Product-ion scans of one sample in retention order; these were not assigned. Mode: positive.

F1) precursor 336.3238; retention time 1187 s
95.0848 | 19; 97.1005 | 12
109.1005 | 19; 111.1162 | 8
114.0908 | 9; 121.1005 | 10
123.1162 | 13; 135.1162 | 12
137.1318 | 9; 149.1318 | 8
161.1317 | 8; 301.2874 | 54
319.2978 | 96; 336.3231 | 100

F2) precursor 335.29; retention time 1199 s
95.0782 | 8; 123.0887 | 8
137.1449 | 8; 149.0408 | 8
193.1456 | 7; 221.2570 | 7
223.1416 | 8; 233.1914 | 7
237.2162 | 7; 251.2068 | 7
279.1871 | 8; 299.2686 | 18
317.3097 | 100; 335.2931 | 61

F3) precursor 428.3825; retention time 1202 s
210.2661 | 5; 271.0565 | 4
318.9600 | 7; 340.9178 | 25
347.3661 | 5; 354.2904 | 5
365.4044 | 17; 368.4553 | 5
372.2069 | 4; 383.3182 | 17
393.2807 | 8; 410.2803 | 29
411.2919 | 100

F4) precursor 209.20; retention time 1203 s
135.1581 | 5; 139.1566 | 7
149.0710 | 96; 151.1846 | 8
163.2028 | 7; 167.0101 | 57
173.1806 | 5; 182.2361 | 8
191.1154 | 100

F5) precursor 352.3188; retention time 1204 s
95.0848 | 27; 97.1005 | 6
109.1005 | 24; 121.1006 | 6
123.1163 | 18; 135.1163 | 6
137.1319 | 11; 141.1268 | 7
142.1584 | 10; 161.1317 | 7
307.2982 | 9; 317.2825 | 20
335.2929 | 100; 352.3208 | 22

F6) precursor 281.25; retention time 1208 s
123.1265 | 9; 137.1100 | 11
151.0920 | 13; 169.1553 | 9
179.2085 | 10; 183.1312 | 13
197.1456 | 14; 207.1444 | 25
225.2209 | 10; 235.2448 | 48
245.2251 | 20; 246.2354 | 11
263.2331 | 100; 264.2381 | 28

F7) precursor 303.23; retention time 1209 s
149.0590 | 9; 173.0952 | 21
177.0902 | 7; 191.1058 | 4
201.1264 | 76; 219.1370 | 6
285.2200 | 3; 303.2305 | 100

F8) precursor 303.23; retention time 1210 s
135.0900 | 5; 149.1134 | 19
163.1189 | 6; 177.1213 | 13
191.1505 | 31; 201.1569 | 100
205.1937 | 12; 219.1474 | 23
229.2683 | 6; 233.1800 | 14
247.1403 | 14; 257.2517 | 39
285.2439 | 82; 294.7606 | 7

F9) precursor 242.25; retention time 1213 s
111.0496 | 2; 125.1183 | 1
147.1116 | 1; 167.2162 | 2
186.2084 | 1; 187.1523 | 2
189.1861 | 13; 200.1846 | 6
201.1134 | 1; 207.1391 | 26
210.2129 | 1; 224.2833 | 14
225.2340 | 32; 242.2482 | 100

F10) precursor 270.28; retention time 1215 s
147.0782 | 7; 158.1353 | 72
200.2155 | 4; 211.1903 | 4
214.2273 | 6; 226.2231 | 10
228.1682 | 100; 229.2356 | 10
234.2575 | 32; 238.2853 | 8
252.2369 | 52; 253.2276 | 11
255.1423 | 5

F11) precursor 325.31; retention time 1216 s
95.0848 | 43; 97.1005 | 41
109.1005 | 86; 111.1161 | 39
121.1005 | 25; 123.0797 | 18
123.1162 | 100; 135.0794 | 22
135.1162 | 20; 137.1318 | 44
149.1316 | 24; 151.1475 | 44
163.1477 | 27; 165.1628 | 31

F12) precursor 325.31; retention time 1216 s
95.0662 | 8; 109.0946 | 13
123.1119 | 19; 137.1107 | 12
151.1201 | 13; 165.1460 | 17
191.2422 | 8; 193.1931 | 9
205.2053 | 7; 269.1574 | 11
289.2968 | 35; 298.3229 | 46
307.2678 | 100; 308.3332 | 7

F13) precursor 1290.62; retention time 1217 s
654.6729 | 46; 848.7159 | 26
911.1403 | 31; 972.4846 | 26
1006.3135 | 29; 1062.2158 | 27
1133.0536 | 30; 1150.5706 | 35
1163.6310 | 33; 1164.5063 | 38
1255.2148 | 45; 1256.0768 | 30
1260.9240 | 58; 1273.0524 | 100

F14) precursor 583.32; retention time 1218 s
147.1160 | 6; 239.0453 | 4
337.0222 | 19; 338.0253 | 24
339.0266 | 22; 393.0845 | 11
394.0877 | 31; 395.0894 | 29
470.1178 | 12; 471.1209 | 22
526.1813 | 28; 527.1837 | 100

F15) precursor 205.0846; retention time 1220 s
109.1428 | 9; 135.1797 | 22
149.0632 | 100; 163.0818 | 10
177.1640 | 8

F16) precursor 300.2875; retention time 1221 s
95.0847 | 12; 97.1006 | 4
109.1002 | 7; 123.1163 | 5
140.1425 | 5; 239.2360 | 9
252.2690 | 4; 272.2939 | 4
282.2779 | 61; 283.2618 | 85
300.2889 | 100

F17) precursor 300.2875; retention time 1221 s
282.3108 | 100; 283.3158 | 89

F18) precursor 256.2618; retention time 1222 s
137.1604 | 10; 173.2052 | 4
185.1842 | 10; 186.1813 | 12
193.1271 | 5; 196.2237 | 20
199.2338 | 14; 200.1914 | 100
203.2468 | 5; 214.2586 | 22
221.2119 | 18; 228.1273 | 6
238.2675 | 74; 239.1280 | 43

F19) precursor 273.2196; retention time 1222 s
109.1005 | 2; 135.0797 | 2
147.1162 | 3; 163.1112 | 2
173.1319 | 2; 189.1631 | 3
199.1474 | 4; 203.1419 | 2
215.1783 | 4; 217.1578 | 13
229.1941 | 2; 245.2255 | 2
255.2096 | 11; 273.2201 | 100

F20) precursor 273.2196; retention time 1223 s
135.0552 | 7; 147.0866 | 7
149.0624 | 6; 173.2150 | 11
189.1700 | 9; 199.1252 | 9
203.2310 | 6; 213.1526 | 8
215.2167 | 8; 217.1551 | 32
229.1918 | 10; 231.2681 | 7
245.2159 | 16; 255.2247 | 100

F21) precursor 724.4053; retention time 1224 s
309.3003 | 14; 364.3554 | 13
626.4797 | 12; 637.3354 | 16
638.3118 | 23; 661.4684 | 24
666.5480 | 30; 675.5614 | 12
689.5359 | 14; 705.6645 | 18
706.7610 | 89; 707.5256 | 100
715.4916 | 24; 716.2918 | 26

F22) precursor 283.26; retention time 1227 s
109.1290 | 6; 137.1223 | 9
149.1292 | 5; 151.1426 | 7
155.1597 | 7; 157.1217 | 5
177.2120 | 4; 185.1823 | 6
199.1424 | 6; 213.1942 | 5
227.0981 | 13; 237.1814 | 5
247.2617 | 38; 265.2526 | 100

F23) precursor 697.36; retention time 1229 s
305.3468 | 5; 309.3608 | 4
323.3295 | 14; 573.6766 | 4
574.6509 | 5; 610.4755 | 9
637.4348 | 15; 638.6017 | 9
639.4193 | 100; 652.7696 | 4
662.5607 | 5; 679.7886 | 19
680.5991 | 27; 688.8880 | 9

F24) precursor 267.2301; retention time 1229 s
95.0848 | 37; 109.1005 | 37
113.0590 | 35; 123.1162 | 41
137.1319 | 68; 141.0904 | 25
151.1474 | 29; 165.1265 | 28
179.1422 | 29; 183.1372 | 90
221.2255 | 22; 231.2097 | 20
249.2202 | 79; 267.2301 | 100

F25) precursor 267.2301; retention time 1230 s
123.1282 | 11; 137.1356 | 9
151.1550 | 6; 165.1612 | 12
169.0735 | 5; 179.1914 | 4
183.1846 | 23; 197.1734 | 6
211.1714 | 4; 221.2122 | 16
231.2459 | 10; 249.2350 | 100

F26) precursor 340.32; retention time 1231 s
109.1504 | 5; 242.2965 | 4
267.2024 | 5; 280.3307 | 5
284.2484 | 18; 294.3327 | 24
295.3444 | 6; 298.3502 | 100
304.2506 | 5; 305.2182 | 8
322.3083 | 83; 323.3029 | 31

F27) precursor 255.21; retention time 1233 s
157.1180 | 5; 173.1670 | 4
185.1243 | 20; 195.1300 | 34
199.1647 | 100; 213.2289 | 9
219.2058 | 20; 227.2519 | 5
237.1737 | 80; 238.1787 | 5

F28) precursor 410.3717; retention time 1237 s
298.1866 | 8; 312.3484 | 6
350.3213 | 8; 352.3577 | 98
354.2889 | 15; 364.3658 | 10
365.2720 | 12; 366.4533 | 7
369.2192 | 25; 374.3853 | 26
378.3696 | 5; 391.7476 | 24
392.3739 | 100; 393.3511 | 57

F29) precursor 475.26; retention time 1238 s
307.0711 | 6; 345.1232 | 16
363.1344 | 40; 401.1854 | 33
419.1960 | 100; 475.2569 | 8

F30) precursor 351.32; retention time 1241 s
123.0683 | 9; 127.1299 | 6
151.1554 | 16; 191.2370 | 12
229.2238 | 4; 239.2657 | 39
293.3391 | 10; 295.2339 | 13
305.1581 | 5; 315.3858 | 10
317.3701 | 7; 333.3397 | 100
334.3980 | 11; 335.3101 | 60

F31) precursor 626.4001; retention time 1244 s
341.2527 | 32; 553.3532 | 17
609.3682 | 100

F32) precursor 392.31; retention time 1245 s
220.1820 | 4; 221.1686 | 8
236.1212 | 12; 250.1388 | 17
262.1680 | 34; 264.1807 | 9
276.1985 | 20; 280.1519 | 4
308.1869 | 4; 336.4154 | 6
337.0339 | 24; 347.3044 | 7
374.2959 | 100; 375.2550 | 11

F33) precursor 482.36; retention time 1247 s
104.1063 | 100; 133.0853 | 8
184.0726 | 15; 283.1734 | 5
482.3577 | 94

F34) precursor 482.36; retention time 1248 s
104.0889 | 30; 283.1562 | 8
341.3022 | 10; 421.2426 | 5
437.3742 | 4; 447.4389 | 6
464.3688 | 48; 465.3561 | 100

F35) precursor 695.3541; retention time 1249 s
309.3624 | 6; 637.4252 | 10
665.3289 | 8; 676.7529 | 6
677.7214 | 26; 678.5245 | 22
686.4725 | 100; 687.0844 | 40

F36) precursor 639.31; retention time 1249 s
369.1809 | 13; 393.0846 | 5
394.0879 | 8; 395.0900 | 7
526.1816 | 13; 527.1843 | 30
582.2433 | 21; 583.2463 | 100
611.3233 | 11; 639.3109 | 19

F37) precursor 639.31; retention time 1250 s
582.4985 | 26; 583.3179 | 100
611.3730 | 19

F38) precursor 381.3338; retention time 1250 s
95.0848 | 15; 97.1005 | 9
109.1005 | 44; 111.0797 | 9
111.1162 | 12; 123.1162 | 28
137.1319 | 15; 149.0592 | 11
149.1318 | 11; 151.1474 | 28
163.1473 | 13; 191.1786 | 16
345.3136 | 22; 363.3239 | 100

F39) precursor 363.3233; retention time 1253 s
95.0848 | 22; 109.1005 | 40
121.1005 | 31; 123.1163 | 35
135.1163 | 20; 137.0955 | 100
137.1318 | 17; 139.1111 | 40
151.1110 | 27; 151.1475 | 15
165.1267 | 14; 179.1421 | 20
289.0613 | 17; 363.3229 | 70

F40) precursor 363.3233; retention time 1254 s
109.0861 | 6; 123.0764 | 7
137.1534 | 6; 191.1974 | 8
193.2090 | 7; 221.2574 | 8
235.2031 | 7; 303.3595 | 8
305.3380 | 7; 307.2652 | 17
319.3537 | 6; 327.2915 | 11
345.3222 | 100; 346.3414 | 7

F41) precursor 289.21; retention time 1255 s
107.1322 | 14; 135.1132 | 12
149.1087 | 19; 163.1442 | 12
177.1800 | 18; 191.2282 | 76
205.1996 | 24; 215.2271 | 11
219.2322 | 23; 231.2625 | 11
233.2094 | 18; 243.2370 | 22
257.2780 | 18; 271.2672 | 100

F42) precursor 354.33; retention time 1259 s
319.2696 | 21; 336.3399 | 36
337.3009 | 100

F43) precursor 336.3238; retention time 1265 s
95.0848 | 20; 97.1005 | 13
109.1005 | 19; 111.1162 | 9
112.0611 | 17; 114.0907 | 10
121.1006 | 11; 123.1162 | 14
135.1162 | 12; 149.1318 | 9
224.1859 | 27; 301.2875 | 62
319.2978 | 100; 336.3277 | 61

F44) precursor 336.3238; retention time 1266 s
224.2037 | 11; 226.2558 | 4
240.2424 | 5; 301.3041 | 37
319.3304 | 100

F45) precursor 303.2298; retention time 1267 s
149.1408 | 5; 177.1524 | 6
191.1255 | 9; 201.1374 | 100
205.0916 | 4; 219.1924 | 19
233.2398 | 6; 247.1141 | 7
257.2289 | 14; 285.2408 | 39

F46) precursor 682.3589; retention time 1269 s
337.0219 | 12; 393.0845 | 22
469.1150 | 7; 525.1776 | 45
581.2396 | 100; 637.3021 | 10

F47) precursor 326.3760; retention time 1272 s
267.2670 | 2; 298.3091 | 16
326.3767 | 100

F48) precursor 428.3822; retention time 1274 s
269.1722 | 9; 298.2903 | 8
309.3080 | 100; 319.0419 | 11
341.2525 | 19; 355.1861 | 11
365.4373 | 29; 370.4416 | 9
372.3790 | 19; 383.3301 | 50
392.4761 | 9; 393.4086 | 21
410.2958 | 63; 411.2929 | 71

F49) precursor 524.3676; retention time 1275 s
184.0686 | 27; 469.1239 | 100
506.3711 | 74; 507.3449 | 4

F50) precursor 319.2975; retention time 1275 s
95.0848 | 14; 97.1006 | 3
109.1006 | 12; 121.1005 | 5
123.1163 | 10; 135.1164 | 4
137.1319 | 6; 149.1319 | 3
151.1474 | 4; 161.1317 | 2
165.1631 | 3; 263.2359 | 2
301.2876 | 14; 319.2979 | 100

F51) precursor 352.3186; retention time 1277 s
109.1162 | 5; 123.1404 | 5
151.1514 | 7; 193.2076 | 6
317.3748 | 6; 318.3705 | 5
335.3820 | 31; 336.3055 | 100

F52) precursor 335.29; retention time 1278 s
95.0984 | 9; 123.1116 | 9
137.1012 | 7; 151.1516 | 8
179.1964 | 11; 193.1940 | 6
205.1735 | 6; 223.1612 | 7
235.2220 | 6; 251.1895 | 6
265.1561 | 8; 299.3113 | 14
307.3779 | 7; 317.3515 | 100

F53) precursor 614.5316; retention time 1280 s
140.1148 | 5; 460.4028 | 10
475.3891 | 29; 501.6607 | 12
502.4248 | 100; 503.3528 | 6
614.5372 | 55

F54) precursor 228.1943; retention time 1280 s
95.0848 | 53; 97.1005 | 20
109.1006 | 52; 111.0797 | 9
119.0849 | 14; 133.1006 | 17
137.0956 | 9; 147.1163 | 12
151.1475 | 16; 175.1473 | 100
193.1579 | 62; 210.1844 | 68
211.1685 | 28; 228.1944 | 60

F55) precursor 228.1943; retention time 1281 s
175.1511 | 38; 193.2055 | 90
210.2176 | 16; 211.1766 | 100

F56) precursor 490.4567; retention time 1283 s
140.1061 | 5; 239.2618 | 5
351.3208 | 100; 377.3510 | 9
378.3154 | 54; 434.2391 | 9
472.3510 | 11; 473.2989 | 15
481.5619 | 18

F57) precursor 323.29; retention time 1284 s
109.0726 | 10; 123.0867 | 15
151.1434 | 6; 163.1596 | 7
165.1143 | 7; 181.1504 | 6
191.2447 | 6; 211.1407 | 5
221.2237 | 5; 239.1888 | 5
265.2305 | 18; 267.3253 | 6
287.2299 | 19; 305.2496 | 100

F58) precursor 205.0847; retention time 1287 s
149.1002 | 100

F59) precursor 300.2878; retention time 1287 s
95.0848 | 12; 97.1004 | 4
109.1004 | 8; 123.1161 | 6
140.1429 | 8; 239.2356 | 11
282.2779 | 36; 282.3138 | 11
283.2619 | 92; 300.2892 | 100

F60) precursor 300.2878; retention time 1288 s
272.2717 | 5; 282.3056 | 40
283.2845 | 100

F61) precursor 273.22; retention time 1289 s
135.0267 | 9; 147.1152 | 13
149.1696 | 7; 159.1078 | 7
173.2126 | 13; 189.2115 | 10
199.1349 | 10; 213.1532 | 9
215.1788 | 10; 217.1339 | 16
229.2246 | 10; 231.1977 | 8
245.2077 | 21; 255.2122 | 100

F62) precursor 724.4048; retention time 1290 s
364.3274 | 15; 618.5755 | 14
638.4789 | 30; 661.5057 | 50
664.6535 | 15; 666.5958 | 14
689.6315 | 31; 690.5974 | 29
692.8033 | 17; 702.2504 | 17
705.5770 | 14; 706.6692 | 100
707.5856 | 91; 715.8478 | 15

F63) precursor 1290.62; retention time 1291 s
508.3807 | 27; 916.5369 | 31
960.8788 | 100; 970.6012 | 38
1006.5563 | 53; 1102.7589 | 27
1121.2056 | 28; 1177.5090 | 34
1219.9868 | 32; 1220.9910 | 45
1259.8236 | 45; 1262.0386 | 27
1273.2133 | 49; 1273.8871 | 27

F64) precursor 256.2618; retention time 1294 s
185.2214 | 8; 186.1846 | 12
196.2166 | 19; 199.1291 | 25
200.1583 | 100; 210.0413 | 5
214.1984 | 42; 238.2647 | 61
239.2712 | 28

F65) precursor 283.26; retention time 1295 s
97.0785 | 6; 123.1533 | 7
135.1744 | 5; 137.1836 | 6
157.1279 | 7; 163.1757 | 5
199.2017 | 12; 213.1948 | 12
227.1363 | 14; 247.2625 | 31
248.2855 | 44; 265.2389 | 100
266.2784 | 81

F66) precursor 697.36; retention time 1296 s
323.3809 | 61; 340.0585 | 16
565.4584 | 14; 585.5811 | 16
599.7117 | 13; 610.6255 | 29
637.5198 | 49; 638.5717 | 20
639.4872 | 44; 675.3361 | 12
678.7974 | 16; 679.6662 | 54
680.5599 | 100; 689.5327 | 14

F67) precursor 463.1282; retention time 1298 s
151.1335 | 5; 309.3295 | 8
337.2961 | 5; 351.2794 | 40
363.4046 | 7; 389.3384 | 7
403.4253 | 6; 405.4923 | 7
407.3123 | 23; 417.4543 | 6
419.3876 | 6; 427.2785 | 8
445.4180 | 100; 446.2592 | 12

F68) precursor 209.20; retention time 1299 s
139.1280 | 12; 149.0567 | 73
151.1665 | 5; 163.1962 | 5
167.1493 | 39; 191.1181 | 100

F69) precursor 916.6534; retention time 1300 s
309.2687 | 46; 353.2715 | 5
441.2814 | 4; 637.3370 | 10
856.6617 | 7; 899.6269 | 100

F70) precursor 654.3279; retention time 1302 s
92.0677 | 5; 169.1205 | 6
215.8367 | 6; 292.3388 | 6
359.8749 | 5; 435.4179 | 7
440.7454 | 6; 512.3931 | 6
525.1774 | 18; 581.2401 | 100
597.3187 | 6; 622.5980 | 6
623.1678 | 6; 637.2975 | 29

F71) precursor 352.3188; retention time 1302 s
95.0848 | 29; 97.1005 | 6
109.1005 | 23; 123.1162 | 19
137.1318 | 12; 141.1268 | 10
151.1475 | 6; 161.1317 | 8
195.1735 | 6; 251.1995 | 6
307.2981 | 10; 317.2824 | 19
335.2928 | 100; 352.3198 | 12

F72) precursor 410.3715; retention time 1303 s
352.3244 | 100; 353.3686 | 5
369.1658 | 8; 374.3686 | 5
391.4326 | 6; 392.3372 | 46
393.3997 | 12; 410.3659 | 13

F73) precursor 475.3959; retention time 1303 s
321.2800 | 14; 363.2581 | 52
364.2632 | 8; 403.4269 | 6
419.1743 | 100; 457.3391 | 6
460.3706 | 11; 466.4648 | 5

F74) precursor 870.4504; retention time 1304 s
107.0485 | 7; 133.0641 | 15
135.0797 | 100; 173.0952 | 21
191.1057 | 10; 285.1471 | 58
307.2617 | 7; 309.2772 | 16
310.2807 | 15; 325.1781 | 72
457.2346 | 8; 569.2869 | 34
609.3177 | 29; 853.4276 | 8

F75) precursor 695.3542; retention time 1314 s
283.3438 | 28; 284.2299 | 9
308.3103 | 10; 311.3643 | 15
474.9924 | 6; 635.5902 | 9
637.4554 | 8; 639.3431 | 16
642.9565 | 6; 664.6286 | 7
677.4544 | 38; 678.4435 | 100
686.4374 | 75; 687.0856 | 66

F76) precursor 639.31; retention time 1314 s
369.1808 | 5; 394.0881 | 7
395.0901 | 6; 526.1817 | 15
527.1842 | 28; 582.2433 | 20
583.2462 | 100; 639.3099 | 17

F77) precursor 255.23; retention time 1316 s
143.0747 | 4; 157.1867 | 5
171.1095 | 8; 185.1794 | 8
195.1558 | 16; 199.1292 | 15
219.2148 | 25; 237.2289 | 100

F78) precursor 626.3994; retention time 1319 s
133.0639 | 4; 135.0798 | 46
173.0953 | 17; 191.1060 | 4
253.1421 | 6; 285.1472 | 38
308.2738 | 9; 309.2045 | 14
341.2096 | 100; 460.4089 | 6
502.4086 | 4

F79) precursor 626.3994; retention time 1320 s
308.2293 | 4; 341.2004 | 34
553.3264 | 14; 581.2012 | 5
609.3039 | 100; 614.5519 | 7

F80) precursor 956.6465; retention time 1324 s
309.2877 | 41; 896.7473 | 9
939.1259 | 12; 939.7681 | 100

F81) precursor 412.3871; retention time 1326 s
141.1208 | 18; 159.0942 | 9
227.0889 | 18; 239.1460 | 23
301.1734 | 12; 352.4029 | 30
356.3482 | 17; 366.3887 | 10
367.4124 | 17; 370.2792 | 23
376.3500 | 54; 377.3967 | 18
394.3851 | 100; 395.3475 | 71

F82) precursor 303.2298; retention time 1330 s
135.1098 | 4; 149.1376 | 10
177.1310 | 6; 191.1547 | 14
201.1651 | 100; 217.2082 | 6
219.1804 | 16; 233.2869 | 10
241.2716 | 5; 247.1722 | 5
257.2912 | 7; 285.2765 | 54

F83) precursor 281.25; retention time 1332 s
123.1409 | 9; 137.1628 | 12
151.1158 | 13; 165.2060 | 14
169.1496 | 10; 183.1169 | 11
197.1657 | 15; 207.1615 | 25
211.1820 | 9; 235.2637 | 65
245.2444 | 15; 246.2696 | 8
263.2553 | 100; 264.2542 | 20

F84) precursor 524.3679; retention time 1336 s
184.0568 | 27; 469.1369 | 34
506.3882 | 100

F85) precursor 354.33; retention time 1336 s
301.3758 | 6; 318.3197 | 6
319.3740 | 30; 326.3993 | 10
336.4083 | 39; 337.3563 | 100

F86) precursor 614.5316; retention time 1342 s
460.4745 | 10; 475.4428 | 29
501.5151 | 9; 502.4738 | 100
503.4427 | 5

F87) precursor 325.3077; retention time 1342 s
95.0848 | 63; 97.1005 | 47
109.1005 | 95; 111.1162 | 36
121.1005 | 19; 123.1162 | 100
135.1162 | 21; 137.1319 | 48
149.1318 | 34; 151.1475 | 52
163.1474 | 24; 165.1629 | 36
191.1787 | 28; 307.2982 | 28

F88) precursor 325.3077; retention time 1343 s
95.1236 | 6; 99.0962 | 5
109.0943 | 12; 123.1304 | 12
125.1140 | 5; 137.1162 | 9
151.1506 | 12; 165.1741 | 16
179.2249 | 5; 191.2283 | 8
193.2187 | 7; 289.3094 | 36
298.3356 | 19; 307.3020 | 100

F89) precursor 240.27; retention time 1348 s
111.0610 | 2; 123.0751 | 2
180.1339 | 5; 181.2353 | 3
184.2195 | 2; 194.2261 | 2
195.1385 | 1; 205.2469 | 6
206.1781 | 2; 207.2105 | 3
213.1531 | 3; 222.1817 | 26
223.2099 | 25; 240.2722 | 100

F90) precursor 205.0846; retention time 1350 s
109.1277 | 6; 121.1613 | 7
135.1630 | 20; 145.1104 | 5
149.0655 | 100; 163.2118 | 15
187.1890 | 18

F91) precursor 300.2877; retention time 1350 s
95.0848 | 11; 97.1005 | 4
109.1003 | 7; 123.1162 | 5
140.1424 | 3; 239.2356 | 10
282.2779 | 35; 283.2618 | 86
300.2886 | 100

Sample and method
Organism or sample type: Homo sapiens
Instrument: LTQ Orbitrap Velos
Material: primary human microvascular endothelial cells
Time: 12 h
Extract: MPLEx chloroform phase (lipids)
Method: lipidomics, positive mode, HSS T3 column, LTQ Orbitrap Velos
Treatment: mock infection
Data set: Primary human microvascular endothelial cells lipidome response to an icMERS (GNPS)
